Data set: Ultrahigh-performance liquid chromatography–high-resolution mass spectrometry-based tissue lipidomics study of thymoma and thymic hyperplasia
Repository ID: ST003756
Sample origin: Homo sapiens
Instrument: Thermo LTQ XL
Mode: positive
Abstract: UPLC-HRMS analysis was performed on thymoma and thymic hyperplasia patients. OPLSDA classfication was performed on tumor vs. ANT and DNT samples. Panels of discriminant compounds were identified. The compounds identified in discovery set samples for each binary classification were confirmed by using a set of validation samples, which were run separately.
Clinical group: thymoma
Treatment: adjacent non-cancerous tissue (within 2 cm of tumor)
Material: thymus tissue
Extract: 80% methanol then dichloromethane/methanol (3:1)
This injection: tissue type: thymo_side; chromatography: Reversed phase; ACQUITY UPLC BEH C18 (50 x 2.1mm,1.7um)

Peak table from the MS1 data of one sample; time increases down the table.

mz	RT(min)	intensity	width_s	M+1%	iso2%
429.420	9.90	7.2e3	16	-	-
794.569	9.92	7.7e4	13	47	10
103.123	9.92	1.9e4	32	-	-
746.641	9.92	7.5e3	17	-	-
524.539	9.93	2.8e4	13	26	-
443.395	9.93	1.6e4	33	-	-
384.336	9.95	2.3e4	9	-	-
770.647	9.95	9.0e3	7	77	-
198.108	9.96	1.6e4	4	-	-
786.567	9.96	1.3e4	19	-	-
676.527	9.98	3.6e4	12	33	-
177.034	9.99	8.0e4	70	-	-
199.974	10.01	1.3e4	6	-	-
771.630	10.03	1.6e4	15	-	-
753.588	10.03	1.4e4	18	-	-
1182.998	10.03	1.1e4	6	-	-
720.608	10.03	7.7e3	23	-	-
752.526	10.04	1.5e4	7	-	-
836.510	10.06	1.2e4	9	31	-
734.551	10.06	1.0e4	9	-	-
752.491	10.06	9.6e3	12	61	-
429.468	10.06	8.8e3	10	-	-
933.894	10.06	8.8e3	10	-	-
848.650	10.07	1.4e4	16	53	-
752.622	10.07	1.3e4	6	53	-
752.613	10.07	1.2e4	8	56	-
799.890	10.07	8.1e3	8	-	-
595.613	10.07	7.3e3	15	-	-
198.112	10.09	1.9e4	16	-	-
732.589	10.09	9.1e3	17	48	81
338.333	10.10	1.6e4	6	-	-
188.142	10.10	9.0e3	15	-	-
604.505	10.10	7.8e3	15	-	-
605.516	10.10	7.6e3	7	-	-
761.607	10.12	1.1e4	16	-	-
868.525	10.12	7.5e3	16	58	-
752.594	10.13	3.7e4	9	50	10
774.539	10.13	3.0e4	15	52	-
702.571	10.13	2.1e4	9	31	-
786.574	10.13	1.2e4	18	-	-
